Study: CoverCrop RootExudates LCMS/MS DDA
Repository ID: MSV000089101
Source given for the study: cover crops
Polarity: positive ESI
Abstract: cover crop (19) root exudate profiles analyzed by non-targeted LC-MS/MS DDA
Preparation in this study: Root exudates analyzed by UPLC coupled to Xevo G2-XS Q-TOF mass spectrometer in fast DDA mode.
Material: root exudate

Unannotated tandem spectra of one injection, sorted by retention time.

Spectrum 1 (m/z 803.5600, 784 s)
221.158;100  223.143;69  251.185;92  275.208;72  507.374;69  507.450;78  533.336;69  567.338;81  745.600;69  757.487;72

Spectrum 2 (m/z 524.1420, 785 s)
207.029;51  208.035;42  223.062;45  223.074;33  224.063;100  225.066;34  282.056;41  283.054;62  283.065;34  418.032;34

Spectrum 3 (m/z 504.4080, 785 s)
147.063;23  147.070;30  281.057;22  282.056;32  282.073;22  283.050;13  400.984;100  401.988;17  463.373;30  504.401;14

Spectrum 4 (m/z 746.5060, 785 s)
195.001;100  265.142;62  325.207;50  454.311;80  493.749;52  507.367;62  700.971;62  715.472;82  719.524;72  743.370;58

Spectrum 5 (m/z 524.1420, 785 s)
147.066;27  207.035;23  208.035;27  209.035;19  223.063;27  225.057;19  281.048;28  282.058;59  283.052;100  284.046;36

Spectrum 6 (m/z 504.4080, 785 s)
147.066;33  281.045;28  282.059;24  283.049;21  327.974;21  400.977;100  400.999;43  402.001;21  469.438;28  504.413;54

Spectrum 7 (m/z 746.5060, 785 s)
195.004;100  195.013;47  210.973;42  427.284;39  428.306;38  607.594;86  643.479;55  645.549;44  710.966;46  728.569;65

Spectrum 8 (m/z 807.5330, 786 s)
220.137;3  290.261;4  319.081;4  505.339;4  528.688;3  575.340;4  631.504;3  790.554;7  791.574;4  807.532;100

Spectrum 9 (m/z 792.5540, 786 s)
135.122;27  173.130;27  382.994;29  390.317;49  537.336;56  656.727;30  675.442;100  711.991;29  731.539;30  737.944;32

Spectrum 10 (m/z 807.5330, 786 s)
254.136;5  456.780;4  531.446;5  555.404;4  613.417;10  681.347;5  693.448;3  742.040;3  773.493;6  807.542;100

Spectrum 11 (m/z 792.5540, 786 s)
176.137;63  186.119;77  215.146;77  339.114;65  485.324;100  501.271;63  552.447;72  574.022;63  619.492;74  746.664;79

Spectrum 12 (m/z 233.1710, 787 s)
69.043;14  69.048;18  70.044;5  131.041;4  151.126;100  152.069;5  159.076;5

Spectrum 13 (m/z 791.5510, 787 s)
87.052;5  117.089;5  210.088;4  244.169;3  257.083;4  273.193;4  511.385;3  545.359;3  666.301;3  791.552;100

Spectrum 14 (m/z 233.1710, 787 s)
69.042;20  69.047;26  90.033;4  97.078;4  133.090;4  133.104;4  148.106;5  151.123;100  152.122;9  177.091;4

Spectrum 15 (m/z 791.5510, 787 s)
117.088;42  117.094;34  175.133;100  186.126;42  194.117;56  224.894;56  504.343;31  568.789;59  748.543;31  753.489;34

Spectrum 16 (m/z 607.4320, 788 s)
109.107;14  183.178;15  197.082;19  292.275;14  295.178;17  489.441;16  492.337;31  501.297;14  567.324;16  607.424;100

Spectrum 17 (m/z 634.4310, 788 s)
227.206;11  321.187;11  323.196;19  342.915;20  364.251;11  367.330;20  543.440;25  572.499;13  590.225;11  634.430;100

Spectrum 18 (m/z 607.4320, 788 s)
128.143;67  181.127;56  260.992;72  519.670;81  545.443;100  546.410;84  548.021;67  563.406;58  571.397;70  572.500;70

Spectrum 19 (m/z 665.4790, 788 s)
102.063;48  123.045;48  191.149;48  197.126;96  225.123;66  322.089;61  356.031;100  367.240;55  369.272;52  549.860;63

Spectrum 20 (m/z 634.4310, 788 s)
119.086;19  167.107;24  247.128;23  261.078;18  334.198;27  353.264;31  453.194;25  465.254;21  617.262;29  634.435;100

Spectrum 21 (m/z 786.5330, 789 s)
233.185;4  356.096;15  376.879;4  389.326;5  470.334;6  532.280;3  559.418;3  687.563;4  729.486;3  786.525;100

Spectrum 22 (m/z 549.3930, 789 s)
80.023;47  100.109;32  166.968;48  237.162;34  255.109;100  296.194;53  436.277;34  477.358;44  532.519;39  549.389;85

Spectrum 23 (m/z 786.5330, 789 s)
113.137;35  116.109;21  497.010;19  543.362;35  591.372;29  591.497;22  621.428;21  729.466;22  734.559;20  786.526;100

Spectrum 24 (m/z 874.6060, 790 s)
257.147;7  407.387;8  465.121;8  509.360;9  602.336;9  603.020;8  607.403;13  655.627;9  706.459;13  874.616;100

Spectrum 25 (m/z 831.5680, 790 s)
233.189;14  268.093;17  281.056;28  317.205;16  341.020;18  355.058;17  355.074;60  356.069;28  429.095;19  831.573;100

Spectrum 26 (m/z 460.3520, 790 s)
121.108;50  161.102;61  166.130;100  219.087;41  228.135;76  267.207;85  274.236;50  328.324;54  355.284;44  433.216;85

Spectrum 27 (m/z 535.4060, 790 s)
109.106;14  123.942;15  127.156;31  151.149;31  412.359;17  435.355;14  465.460;17  471.458;20  518.492;20  535.410;100

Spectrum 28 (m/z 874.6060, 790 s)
217.045;18  433.290;26  524.347;24  627.267;18  643.188;18  685.408;23  707.434;19  759.375;19  803.524;17  858.043;100

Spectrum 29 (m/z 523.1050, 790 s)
69.072;48  168.143;56  281.055;58  283.188;50  297.092;60  313.166;46  463.124;56  483.418;50  489.420;50  506.654;100

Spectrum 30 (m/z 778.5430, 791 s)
255.150;5  269.180;6  303.233;8  393.351;9  522.424;8  523.477;6  610.374;6  624.520;6  694.988;6  778.551;100

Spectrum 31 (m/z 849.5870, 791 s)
405.279;4  432.396;6  515.302;5  538.440;5  591.447;9  599.080;8  767.570;5  831.563;9  835.449;5  849.579;100

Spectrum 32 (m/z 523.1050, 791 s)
119.090;47  135.121;55  283.170;100  283.183;72  310.315;50  338.064;47  439.304;67  441.240;47  482.334;45  487.428;74

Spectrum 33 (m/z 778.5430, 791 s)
273.090;10  315.271;12  368.084;28  434.299;10  462.406;9  504.290;10  593.358;10  601.496;9  743.469;10  778.539;100

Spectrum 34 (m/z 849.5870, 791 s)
127.075;100  219.129;37  315.022;24  527.317;52  553.284;39  679.430;33  761.510;25  787.574;26  832.627;25  844.830;57

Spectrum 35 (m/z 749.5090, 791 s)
423.435;1  453.121;2  453.138;1  534.396;1  541.811;1  542.649;1  547.414;1  560.423;1  561.412;1  749.517;100

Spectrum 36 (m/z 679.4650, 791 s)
185.119;7  203.135;10  204.139;6  281.141;6  309.249;5  371.186;6  617.048;8  617.507;7  618.310;10  679.457;100

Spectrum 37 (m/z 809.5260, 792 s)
151.079;7  215.164;6  309.226;7  507.053;6  551.518;8  626.515;9  737.503;7  782.522;6  791.511;11  809.535;100

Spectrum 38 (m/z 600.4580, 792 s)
133.083;59  221.141;62  286.142;67  315.111;62  351.211;59  415.256;100  427.307;69  544.383;67  565.378;83  583.476;69

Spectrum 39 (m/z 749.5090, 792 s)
71.095;1  211.101;1  453.125;1  673.493;1  749.516;100

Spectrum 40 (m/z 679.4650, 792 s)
117.093;21  180.128;15  291.030;5  398.883;12  520.368;8  541.147;6  562.363;7  614.450;5  643.531;5  679.467;100

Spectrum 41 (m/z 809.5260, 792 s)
244.164;9  304.912;6  508.336;7  604.490;6  621.544;8  725.517;13  747.552;9  760.035;6  793.663;6  809.535;100

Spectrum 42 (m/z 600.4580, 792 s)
156.107;100  174.020;73  179.154;76  240.087;67  313.274;62  337.059;62  508.310;67  508.341;53  541.415;58  544.359;62

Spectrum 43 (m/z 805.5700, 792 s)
371.168;1  505.319;1  548.374;2  556.368;1  619.500;1  626.266;2  688.559;1  742.006;4  762.549;1  805.569;100

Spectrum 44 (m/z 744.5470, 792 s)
227.122;29  255.159;28  297.283;33  425.253;74  443.271;100  511.404;18  539.431;34  709.523;94  710.546;23  744.555;15

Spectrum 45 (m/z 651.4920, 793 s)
228.115;54  239.241;38  324.974;56  341.012;100  341.031;46  414.777;57  430.096;55  491.268;46  531.343;46  624.382;38

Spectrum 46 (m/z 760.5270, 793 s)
57.036;4  100.115;4  186.130;4  486.308;3  533.367;3  533.415;3  687.460;4  725.527;8  742.563;3  760.526;100

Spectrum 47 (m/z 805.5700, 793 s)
117.098;1  173.124;2  306.263;2  415.232;2  452.208;3  670.634;2  749.414;1  761.505;2  786.645;1  805.578;100

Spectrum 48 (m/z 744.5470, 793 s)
195.001;25  227.134;21  255.160;32  256.175;22  425.252;74  443.262;66  511.412;24  539.440;34  709.537;100  710.524;21

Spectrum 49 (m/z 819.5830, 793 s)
97.069;4  306.229;3  401.227;3  484.348;5  631.538;5  702.386;3  766.648;3  784.531;4  802.617;3  819.593;100

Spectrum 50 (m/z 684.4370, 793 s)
159.143;42  255.173;77  383.275;45  429.084;77  439.307;100  513.435;57  542.223;54  662.964;46  666.632;77  667.520;91

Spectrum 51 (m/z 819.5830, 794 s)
123.125;4  173.116;2  244.165;4  562.440;2  615.500;3  630.468;2  732.568;3  789.603;4  811.558;2  819.591;100

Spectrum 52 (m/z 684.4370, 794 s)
135.121;64  289.184;74  291.231;100  355.088;55  464.328;52  481.394;45  543.447;67  649.493;79  666.632;100  667.539;50

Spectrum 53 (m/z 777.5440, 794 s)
124.075;3  397.214;2  423.009;3  543.141;3  609.375;3  652.863;2  692.427;3  715.476;2  731.171;3  777.551;100

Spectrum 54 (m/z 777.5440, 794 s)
139.143;4  145.108;5  218.044;4  379.156;6  521.054;5  574.242;6  578.319;5  616.455;5  743.495;7  777.545;100

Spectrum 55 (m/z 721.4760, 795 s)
118.060;42  227.205;36  241.153;35  279.243;42  446.421;100  463.364;82  465.254;60  511.473;79  607.309;36  685.587;64

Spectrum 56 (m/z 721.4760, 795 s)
233.173;73  305.171;73  331.292;86  382.148;67  466.255;67  473.974;100  511.256;71  589.439;88  647.504;76  691.962;98

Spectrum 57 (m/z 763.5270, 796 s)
375.377;2  391.300;2  536.438;1  664.425;1  713.468;1  728.494;2  729.037;1  742.996;1  758.655;1  763.534;100

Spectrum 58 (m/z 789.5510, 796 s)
89.063;1  277.148;1  283.100;1  287.270;1  289.177;1  335.012;1  446.289;1  505.365;2  720.814;1  789.555;100

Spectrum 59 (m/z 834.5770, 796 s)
87.052;47  281.058;47  283.050;70  355.067;100  356.070;95  357.063;47  358.072;58  662.430;96  689.528;44  730.608;79

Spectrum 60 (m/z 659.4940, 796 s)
176.031;35  177.097;35  237.160;32  271.242;61  285.130;39  431.161;79  441.316;100  491.284;42  492.302;35  512.321;95

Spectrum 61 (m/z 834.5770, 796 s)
281.045;51  316.106;53  355.069;99  356.069;51  357.068;72  357.079;67  358.070;100  611.923;64  620.434;59  646.503;52

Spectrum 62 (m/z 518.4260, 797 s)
135.117;16  165.166;19  281.053;28  287.169;16  324.991;17  337.235;23  379.336;30  424.124;22  501.396;31  518.422;100

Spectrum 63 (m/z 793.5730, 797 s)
123.085;6  195.094;5  280.198;4  444.304;3  505.314;3  511.381;3  693.393;4  745.550;3  752.008;3  793.577;100

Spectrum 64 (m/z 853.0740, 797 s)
70.049;6  223.075;16  281.059;8  355.060;7  468.380;7  613.737;5  683.355;6  790.755;6  836.416;14  853.071;100

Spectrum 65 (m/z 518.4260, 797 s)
81.074;27  100.111;100  162.979;27  227.204;44  268.166;24  281.045;42  287.964;24  337.232;32  351.257;96  518.423;51

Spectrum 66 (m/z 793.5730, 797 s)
197.085;5  524.425;7  572.335;5  615.374;5  623.408;5  654.961;5  687.462;9  713.474;6  765.583;5  793.581;100

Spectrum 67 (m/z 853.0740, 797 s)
57.067;4  117.098;12  211.090;4  246.991;5  297.079;4  372.105;4  719.486;4  812.900;11  817.613;4  853.073;100

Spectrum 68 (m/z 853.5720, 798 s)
183.143;5  224.071;8  226.147;4  349.269;4  356.055;3  356.082;4  629.475;3  807.504;7  818.619;9  853.578;100

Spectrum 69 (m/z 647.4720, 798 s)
249.250;41  281.028;44  291.228;44  335.221;100  344.115;44  367.327;46  377.270;43  541.393;54  548.469;65  629.526;98

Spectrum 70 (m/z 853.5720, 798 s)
281.061;11  283.047;6  325.211;5  396.907;5  429.085;6  497.225;7  542.740;5  605.409;6  775.493;15  853.567;100

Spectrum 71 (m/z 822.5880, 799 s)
99.123;37  175.135;32  175.141;45  299.171;44  480.982;34  498.244;100  526.397;35  652.411;40  695.457;35  804.561;39

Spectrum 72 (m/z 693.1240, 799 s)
108.090;4  351.161;3  361.074;6  367.658;2  506.345;2  579.537;6  631.558;3  674.607;2  675.499;3  693.116;100

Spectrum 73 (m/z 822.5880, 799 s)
353.188;89  483.354;63  507.363;86  508.410;100  590.464;69  598.378;71  685.876;97  724.690;77  761.552;86  787.623;63

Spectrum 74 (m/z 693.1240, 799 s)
107.050;2  111.117;5  259.219;3  337.147;7  384.328;3  387.210;3  441.316;4  551.391;3  632.429;3  693.121;100

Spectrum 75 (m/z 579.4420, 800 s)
102.130;77  151.149;79  161.138;72  215.180;62  247.248;62  391.288;69  423.259;100  462.366;77  491.315;67  539.363;69

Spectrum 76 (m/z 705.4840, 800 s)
108.079;9  108.095;9  156.993;9  418.755;7  437.272;10  464.347;7  614.400;7  661.378;8  688.554;8  705.487;100

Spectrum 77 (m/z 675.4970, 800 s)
219.178;46  237.113;100  252.139;57  321.250;57  375.248;59  377.271;81  462.447;50  496.884;63  615.531;44  640.502;44

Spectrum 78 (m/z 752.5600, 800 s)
224.167;100  341.321;13  468.299;53  486.305;25  497.341;15  578.460;16  578.484;22  582.474;12  734.561;16  752.562;34

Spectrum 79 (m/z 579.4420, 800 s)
134.074;11  193.085;16  278.323;14  281.060;11  295.227;15  326.306;19  479.348;12  537.427;14  538.457;12  579.448;100

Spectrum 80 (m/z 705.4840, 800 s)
137.114;18  147.123;5  175.132;10  289.140;6  301.221;6  539.461;9  621.248;6  621.428;6  643.478;7  705.480;100

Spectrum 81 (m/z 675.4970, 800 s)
211.123;81  239.237;69  293.156;67  370.258;100  430.342;61  519.323;61  559.444;64  592.367;69  612.400;97  614.519;97

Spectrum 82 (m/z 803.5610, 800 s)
117.071;2  203.144;2  313.278;3  502.302;2  574.493;2  578.719;2  583.477;3  658.534;2  715.623;2  803.568;100

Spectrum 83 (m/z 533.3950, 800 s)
147.054;5  282.169;5  310.225;6  317.809;5  327.227;5  327.256;47  349.240;25  361.287;5  433.318;7  493.352;100

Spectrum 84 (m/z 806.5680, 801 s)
383.219;52  491.346;50  493.339;50  514.852;52  520.374;50  563.252;59  593.701;89  618.449;52  724.963;100  761.438;55

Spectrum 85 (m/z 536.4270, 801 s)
85.029;7  95.092;33  280.274;18  299.162;8  336.202;9  348.140;6  461.320;7  469.369;7  500.404;10  536.435;100

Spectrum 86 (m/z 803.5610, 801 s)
116.113;1  285.711;1  322.830;1  355.204;2  364.329;2  509.342;1  530.355;2  569.507;2  769.027;2  803.565;100

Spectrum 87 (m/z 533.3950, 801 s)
175.147;3  203.183;3  249.113;4  327.255;85  349.235;7  357.083;3  493.353;100  494.345;6  498.333;4  500.130;3

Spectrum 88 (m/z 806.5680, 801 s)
206.133;6  238.184;5  296.242;9  319.190;5  577.510;6  608.504;7  661.576;6  743.514;9  765.513;10  806.560;100

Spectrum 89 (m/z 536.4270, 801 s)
97.105;11  138.079;7  252.262;9  328.252;18  329.258;12  476.388;11  482.454;13  494.356;7  495.356;7  536.429;100

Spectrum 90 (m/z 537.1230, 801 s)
147.111;32  180.134;30  207.030;37  256.261;33  277.223;30  367.280;29  413.814;36  496.360;55  497.281;34  520.527;100

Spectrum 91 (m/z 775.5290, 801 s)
227.140;5  273.251;2  333.160;2  371.170;2  478.124;2  485.277;3  519.291;3  519.360;2  690.620;2  775.538;100

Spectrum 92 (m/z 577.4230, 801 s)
100.116;57  142.094;43  173.129;57  220.108;40  237.113;39  293.218;54  356.271;76  493.337;100  540.418;49  559.202;55

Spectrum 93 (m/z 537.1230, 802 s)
71.086;54  109.104;44  198.082;48  209.166;61  253.207;54  282.051;44  300.234;100  342.027;67  483.265;61  518.503;80

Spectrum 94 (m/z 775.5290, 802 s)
269.179;3  292.235;3  325.242;2  377.289;2  387.289;4  389.262;2  473.224;2  490.356;2  730.434;2  775.539;100

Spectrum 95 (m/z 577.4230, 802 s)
179.194;23  219.209;21  227.128;19  293.221;65  298.277;19  327.263;19  427.450;24  493.360;37  573.181;21  577.415;100

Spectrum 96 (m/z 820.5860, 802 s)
281.183;32  308.760;29  355.265;66  488.306;31  523.401;54  584.461;38  591.526;33  624.843;29  728.503;61  779.030;100

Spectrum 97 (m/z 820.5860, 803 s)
192.189;45  273.185;70  369.379;79  489.072;47  578.355;100  629.494;51  640.674;53  652.433;68  693.668;45  699.342;71

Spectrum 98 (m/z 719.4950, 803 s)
100.112;2  195.176;2  295.224;2  301.077;2  395.073;3  395.092;2  463.392;2  491.312;2  532.409;3  719.505;100

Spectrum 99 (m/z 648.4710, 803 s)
115.967;38  287.119;100  391.248;52  394.294;47  423.273;42  464.438;46  505.389;38  531.453;49  533.347;40  613.535;37

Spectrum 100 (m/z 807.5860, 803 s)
363.252;5  488.291;4  523.376;5  542.345;9  614.905;4  655.423;5  687.608;9  699.665;5  745.448;7  807.598;100
